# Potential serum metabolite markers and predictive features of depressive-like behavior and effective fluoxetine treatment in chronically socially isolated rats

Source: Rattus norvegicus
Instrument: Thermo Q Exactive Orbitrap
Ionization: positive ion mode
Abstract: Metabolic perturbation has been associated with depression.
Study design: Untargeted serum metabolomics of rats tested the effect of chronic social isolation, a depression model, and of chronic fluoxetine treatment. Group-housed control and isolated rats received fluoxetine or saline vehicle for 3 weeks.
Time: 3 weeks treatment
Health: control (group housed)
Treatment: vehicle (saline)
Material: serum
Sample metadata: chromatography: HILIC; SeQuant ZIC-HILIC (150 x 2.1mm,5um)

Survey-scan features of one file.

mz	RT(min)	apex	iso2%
256.1749	15.88	2.9e4	-
101.0726	15.88	2.5e4	-
105.0698	15.88	2.2e4	-
189.0802	15.88	2.0e4	-
300.2010	15.88	2.0e4	-
276.1547	15.93	1.3e6	-
64.0159	15.93	1.1e6	-
192.0740	15.93	8.0e5	-
130.1588	15.93	7.1e5	-
61.0398	15.93	6.9e5	-
74.0599	15.93	5.0e5	-
119.1177	15.93	3.2e5	-
226.0803	15.93	2.4e5	-
144.1129	15.93	2.0e5	-
211.1161	15.93	1.8e5	-
214.0559	15.93	1.7e5	-
171.0895	15.93	1.6e5	-
298.1365	15.93	1.2e5	-
126.1024	15.93	1.2e5	-
209.0538	15.93	1.2e5	-
256.2993	15.93	9.7e4	-
170.0998	15.93	9.4e4	-
190.1313	15.93	7.5e4	-
199.1802	15.93	6.8e4	-
83.0679	15.93	5.5e4	-
171.1378	15.93	5.5e4	-
170.0982	15.93	5.4e4	-
209.1379	15.93	5.2e4	-
233.0981	15.93	3.9e4	-
232.1117	15.93	3.6e4	-
298.1864	15.93	3.5e4	-
362.1798	15.93	3.0e4	-
167.0448	15.93	2.8e4	-
117.1020	15.93	2.6e4	-
139.0976	15.93	2.6e4	-
520.5075	15.93	2.6e4	-
150.0912	15.93	1.9e4	-
83.0576	15.99	4.5e5	-
208.1804	15.99	9.1e4	-
240.1056	15.99	6.3e4	-
